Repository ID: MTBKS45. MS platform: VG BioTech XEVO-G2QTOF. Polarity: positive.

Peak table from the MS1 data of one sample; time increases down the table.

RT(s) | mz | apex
776 | 117.931 | 3.7e2
776 | 172.959 | 5.2e2
776 | 117.938 | 3.0e2
776 | 168.484 | 3.3e2
776 | 158.001 | 4.4e2
776 | 127.457 | 3.1e2
776 | 201.008 | 2.7e2
777 | 195.992 | 5.5e2
777 | 512.817 | 2.6e2
777 | 180.986 | 5.7e2
777 | 246.864 | 4.5e2
777 | 112.956 | 3.7e2
777 | 145.983 | 3.3e2
777 | 241.888 | 3.1e2
777 | 114.967 | 4.6e2
777 | 165.986 | 2.8e2
777 | 131.968 | 2.7e2
777 | 256.892 | 3.3e2
777 | 276.899 | 3.2e2
777 | 139.988 | 4.5e2
777 | 195.996 | 4.4e2
777 | 304.890 | 4.8e2
777 | 140.995 | 3.8e2
777 | 184.961 | 3.1e2
777 | 170.466 | 3.1e2
778 | 512.827 | 3.3e2
778 | 111.969 | 3.3e2
778 | 169.984 | 3.3e2
778 | 138.482 | 3.0e2
778 | 259.890 | 4.5e2
778 | 146.978 | 3.5e2
778 | 184.964 | 3.3e2
778 | 186.985 | 4.3e2
778 | 149.989 | 3.8e2
778 | 117.935 | 3.0e2
778 | 167.999 | 2.8e2
778 | 158.005 | 4.3e2
778 | 146.971 | 3.5e2
779 | 206.434 | 3.6e2
779 | 139.990 | 3.6e2
779 | 112.956 | 2.8e2
779 | 176.972 | 4.0e2
779 | 155.992 | 3.3e2
779 | 156.990 | 3.0e2
779 | 154.969 | 4.8e2
779 | 148.471 | 4.6e2
779 | 201.007 | 3.7e2
779 | 304.895 | 3.1e2
779 | 186.982 | 4.2e2
779 | 114.969 | 3.8e2
779 | 113.018 | 2.8e2
779 | 139.987 | 3.1e2
780 | 241.882 | 3.5e2
780 | 186.989 | 3.9e2
780 | 168.482 | 2.7e2
780 | 195.994 | 6.1e2
780 | 275.888 | 4.6e2
780 | 246.862 | 4.5e2
780 | 285.890 | 2.6e2
780 | 223.986 | 3.5e2
780 | 156.974 | 2.7e2
781 | 111.966 | 3.6e2
781 | 111.521 | 3.5e2
781 | 115.965 | 2.9e2
781 | 145.931 | 3.5e2
781 | 186.980 | 4.2e2
781 | 158.003 | 4.0e2
781 | 126.976 | 4.3e2
782 | 195.991 | 3.3e2
782 | 137.964 | 3.0e2
782 | 154.963 | 3.4e2
783 | 145.932 | 4.6e2
783 | 158.002 | 5.0e2
783 | 176.972 | 2.8e2
783 | 200.996 | 4.8e2
784 | 148.470 | 2.9e2
784 | 169.978 | 4.2e2
784 | 200.994 | 3.4e2
785 | 159.961 | 3.4e2
785 | 113.017 | 2.6e2
785 | 114.966 | 4.6e2
785 | 111.986 | 3.3e2
785 | 156.966 | 5.9e2
785 | 187.960 | 2.6e2
786 | 154.967 | 4.2e2
786 | 143.958 | 3.9e2
786 | 156.968 | 3.6e2
787 | 287.893 | 3.1e2
787 | 258.885 | 4.3e2
787 | 200.994 | 4.1e2
787 | 199.989 | 3.4e2
788 | 142.962 | 4.6e2
788 | 145.930 | 3.2e2
788 | 182.958 | 4.5e2
788 | 169.978 | 4.5e2
789 | 199.988 | 4.6e2
789 | 139.961 | 3.2e2
789 | 145.928 | 2.8e2
789 | 156.967 | 3.9e2
789 | 193.935 | 2.7e2
789 | 110.522 | 3.3e2
789 | 182.963 | 5.4e2
790 | 287.886 | 3.2e2
790 | 143.964 | 2.8e2
790 | 145.931 | 3.9e2
790 | 171.995 | 2.8e2
790 | 147.972 | 2.8e2
790 | 183.987 | 2.8e2
790 | 199.986 | 2.7e2
791 | 142.958 | 3.9e2
791 | 184.986 | 4.4e2
791 | 143.959 | 5.1e2
791 | 246.865 | 3.0e2
792 | 158.003 | 3.6e2
792 | 145.929 | 3.4e2
792 | 176.973 | 3.2e2
792 | 258.890 | 4.5e2
792 | 171.995 | 3.8e2
792 | 142.965 | 3.0e2
792 | 200.998 | 3.1e2
792 | 182.961 | 3.7e2
792 | 156.967 | 3.2e2
793 | 111.022 | 5.8e2
793 | 126.973 | 2.8e2
793 | 154.969 | 2.6e2
793 | 258.891 | 3.4e2
793 | 176.973 | 3.0e2
793 | 142.960 | 4.2e2
794 | 158.004 | 2.9e2
794 | 184.986 | 3.4e2
794 | 110.522 | 3.4e2
794 | 145.930 | 3.6e2
794 | 142.963 | 4.0e2
795 | 258.891 | 3.6e2
795 | 176.969 | 3.6e2
795 | 258.882 | 3.1e2
797 | 258.887 | 3.6e2
798 | 111.019 | 5.8e2
798 | 143.957 | 3.7e2
798 | 158.002 | 3.2e2
798 | 130.970 | 3.8e2
799 | 142.963 | 4.0e2
799 | 163.938 | 2.8e2
799 | 154.994 | 3.1e2
800 | 142.961 | 5.1e2
800 | 118.942 | 2.8e2
800 | 171.151 | 2.8e2
801 | 258.885 | 2.8e2
801 | 182.962 | 3.6e2
801 | 135.946 | 3.2e2
801 | 258.890 | 3.1e2
801 | 158.003 | 2.7e2
802 | 143.957 | 4.5e2
802 | 184.988 | 3.1e2
803 | 163.941 | 2.7e2
803 | 154.967 | 3.6e2
803 | 111.019 | 3.3e2
804 | 176.972 | 3.1e2
804 | 111.021 | 3.6e2
804 | 128.950 | 3.4e2
804 | 156.968 | 3.0e2
804 | 154.965 | 2.6e2
805 | 118.940 | 3.4e2
805 | 117.935 | 3.2e2
805 | 145.931 | 2.8e2
805 | 163.942 | 2.6e2
805 | 182.961 | 4.3e2
805 | 154.990 | 2.8e2
805 | 143.959 | 5.0e2
805 | 158.003 | 3.3e2
805 | 135.946 | 3.0e2
806 | 111.020 | 3.7e2
806 | 184.987 | 3.1e2
807 | 128.952 | 2.9e2
807 | 186.954 | 4.9e2
808 | 145.930 | 3.5e2
809 | 139.963 | 3.5e2
809 | 182.963 | 3.3e2
809 | 182.984 | 4.4e2
809 | 158.004 | 2.7e2
809 | 130.967 | 5.6e2
810 | 139.965 | 3.4e2
810 | 143.960 | 4.4e2
810 | 142.961 | 3.5e2
810 | 117.934 | 3.0e2
811 | 176.972 | 3.1e2
813 | 182.964 | 3.1e2
813 | 118.940 | 2.8e2
813 | 176.975 | 2.8e2
813 | 142.961 | 3.6e2
813 | 154.968 | 3.0e2
813 | 139.964 | 4.0e2
813 | 117.935 | 3.2e2
813 | 111.019 | 2.9e2
813 | 145.929 | 3.0e2
814 | 182.991 | 5.6e2
814 | 163.940 | 3.6e2
814 | 143.963 | 2.7e2
814 | 145.934 | 2.8e2
815 | 158.002 | 3.0e2
815 | 182.984 | 5.5e2
815 | 143.956 | 3.0e2
815 | 145.931 | 3.1e2
817 | 128.950 | 4.1e2
817 | 118.942 | 5.0e2
817 | 143.960 | 3.7e2
818 | 182.985 | 5.4e2
818 | 142.963 | 3.4e2
820 | 176.973 | 2.7e2
820 | 184.986 | 2.7e2
820 | 143.959 | 4.1e2
820 | 163.940 | 3.5e2
820 | 145.930 | 4.2e2
820 | 130.968 | 4.0e2
821 | 158.003 | 2.9e2
821 | 142.962 | 3.3e2
821 | 139.964 | 2.9e2
822 | 176.970 | 3.0e2
822 | 128.950 | 3.2e2
822 | 186.954 | 4.9e2
822 | 117.935 | 2.9e2
822 | 128.952 | 3.0e2
823 | 143.960 | 3.9e2
824 | 130.966 | 3.9e2
824 | 171.149 | 3.0e2
824 | 176.973 | 3.7e2
824 | 130.968 | 2.8e2
824 | 128.951 | 3.3e2
825 | 143.957 | 3.5e2
825 | 182.985 | 4.5e2
825 | 142.961 | 2.8e2
825 | 139.964 | 3.0e2
825 | 142.957 | 2.8e2
826 | 118.943 | 5.4e2
826 | 145.928 | 3.0e2
827 | 182.986 | 3.8e2
827 | 139.964 | 2.7e2
827 | 163.940 | 3.5e2
827 | 135.947 | 4.5e2
827 | 130.967 | 3.3e2
828 | 161.970 | 3.4e2
829 | 182.963 | 3.4e2
829 | 143.960 | 3.4e2
829 | 176.972 | 3.4e2
829 | 163.943 | 3.4e2
830 | 128.952 | 2.8e2
830 | 186.956 | 5.7e2
830 | 182.986 | 3.3e2
830 | 142.960 | 2.9e2
830 | 143.959 | 4.2e2
831 | 145.930 | 3.2e2
831 | 182.965 | 2.8e2
831 | 139.961 | 2.6e2
831 | 130.970 | 3.3e2
831 | 118.945 | 2.8e2
831 | 186.957 | 6.4e2
832 | 163.941 | 3.9e2
832 | 128.952 | 2.7e2
832 | 130.967 | 3.3e2
833 | 128.951 | 3.1e2
833 | 176.974 | 2.8e2
833 | 118.943 | 5.8e2
833 | 145.931 | 3.5e2
833 | 182.965 | 2.6e2
834 | 113.962 | 3.3e2
835 | 163.938 | 3.1e2
835 | 184.987 | 2.7e2
836 | 186.959 | 4.6e2
836 | 176.972 | 3.0e2
837 | 130.966 | 2.7e2
837 | 186.962 | 3.5e2
837 | 145.929 | 4.0e2
838 | 139.962 | 3.1e2
838 | 143.959 | 4.5e2
839 | 182.988 | 2.7e2
839 | 163.939 | 4.8e2
839 | 117.935 | 2.9e2
840 | 163.942 | 4.0e2
840 | 130.965 | 3.2e2
840 | 128.951 | 3.2e2
840 | 145.930 | 3.2e2
840 | 136.952 | 2.8e2
840 | 146.938 | 3.4e2
842 | 143.962 | 3.1e2
842 | 182.985 | 3.0e2
842 | 176.972 | 4.0e2
842 | 186.957 | 6.1e2
845 | 159.971 | 5.6e2
845 | 182.985 | 2.8e2
845 | 145.929 | 3.2e2
846 | 163.938 | 3.1e2
846 | 117.936 | 3.1e2
846 | 130.966 | 3.5e2
847 | 182.987 | 2.8e2
847 | 186.957 | 5.8e2
848 | 143.961 | 3.5e2
848 | 159.965 | 5.0e2
849 | 145.951 | 2.7e2
849 | 118.943 | 4.6e2
849 | 128.951 | 3.2e2
849 | 118.940 | 3.3e2
849 | 143.959 | 3.1e2
850 | 163.941 | 4.9e2
851 | 113.964 | 4.3e2
851 | 145.932 | 2.7e2
851 | 176.971 | 2.9e2
851 | 130.965 | 3.2e2
851 | 143.960 | 4.1e2
851 | 128.951 | 3.3e2
852 | 113.964 | 3.2e2
852 | 117.935 | 3.2e2
852 | 182.986 | 2.8e2
853 | 113.966 | 3.2e2
853 | 176.973 | 3.4e2
853 | 117.934 | 3.2e2
855 | 128.950 | 3.0e2
855 | 145.931 | 3.2e2
855 | 130.966 | 3.5e2
857 | 176.973 | 3.4e2
857 | 117.935 | 2.8e2
857 | 159.968 | 6.1e2
858 | 143.958 | 4.9e2
859 | 130.964 | 3.0e2
859 | 117.933 | 3.5e2
860 | 128.950 | 2.9e2
860 | 176.975 | 3.8e2
861 | 130.967 | 4.0e2
861 | 145.931 | 3.3e2
862 | 176.976 | 3.2e2
862 | 159.969 | 5.9e2
863 | 143.959 | 3.7e2
864 | 163.940 | 4.7e2
865 | 118.942 | 3.0e2
866 | 128.950 | 3.4e2
866 | 186.955 | 4.3e2
866 | 117.935 | 2.9e2
866 | 113.964 | 3.1e2
867 | 145.931 | 2.7e2
869 | 128.952 | 3.3e2
870 | 158.005 | 3.4e2
870 | 135.942 | 2.8e2
870 | 176.972 | 2.8e2
871 | 135.945 | 4.5e2
871 | 143.959 | 4.5e2
872 | 113.964 | 3.5e2
872 | 130.966 | 3.7e2
873 | 143.958 | 3.5e2
873 | 139.964 | 3.1e2
874 | 163.941 | 3.3e2
875 | 118.943 | 3.0e2
875 | 135.948 | 3.9e2
876 | 113.964 | 2.9e2
876 | 135.944 | 3.5e2
877 | 176.973 | 3.7e2
877 | 143.957 | 3.6e2
877 | 135.948 | 4.1e2
878 | 163.937 | 3.1e2
878 | 135.945 | 3.0e2
878 | 145.930 | 3.0e2
878 | 182.986 | 2.8e2
878 | 158.004 | 3.6e2
879 | 128.950 | 4.3e2
880 | 143.960 | 4.9e2
880 | 186.959 | 6.1e2
880 | 130.966 | 3.9e2
880 | 159.971 | 5.8e2
880 | 113.963 | 3.6e2
881 | 128.952 | 2.7e2
881 | 176.976 | 2.7e2
881 | 145.928 | 2.8e2
882 | 117.936 | 2.6e2
882 | 163.942 | 3.1e2
882 | 143.958 | 3.5e2
882 | 145.933 | 2.6e2
883 | 130.967 | 4.5e2
883 | 163.938 | 3.4e2
883 | 113.965 | 3.7e2
883 | 135.943 | 3.9e2
884 | 159.964 | 4.9e2
884 | 176.973 | 3.9e2
884 | 113.963 | 3.6e2
885 | 118.943 | 2.7e2
886 | 135.943 | 3.5e2
886 | 145.932 | 3.9e2
886 | 135.946 | 5.4e2
887 | 143.959 | 3.6e2
887 | 113.962 | 2.8e2
887 | 135.948 | 3.0e2
888 | 158.001 | 2.7e2
888 | 118.942 | 2.7e2
889 | 113.965 | 4.0e2
891 | 176.972 | 2.7e2
891 | 135.946 | 4.1e2
892 | 130.968 | 3.1e2
892 | 113.964 | 3.9e2
892 | 145.932 | 3.0e2
892 | 159.966 | 3.7e2
893 | 163.942 | 3.2e2
893 | 130.966 | 4.8e2
894 | 135.947 | 2.9e2
894 | 163.937 | 2.7e2
894 | 176.972 | 3.2e2
896 | 176.972 | 3.1e2
896 | 159.969 | 5.9e2
896 | 163.940 | 4.7e2
897 | 145.932 | 3.4e2
897 | 128.951 | 3.1e2
898 | 158.003 | 3.5e2
898 | 128.952 | 4.2e2
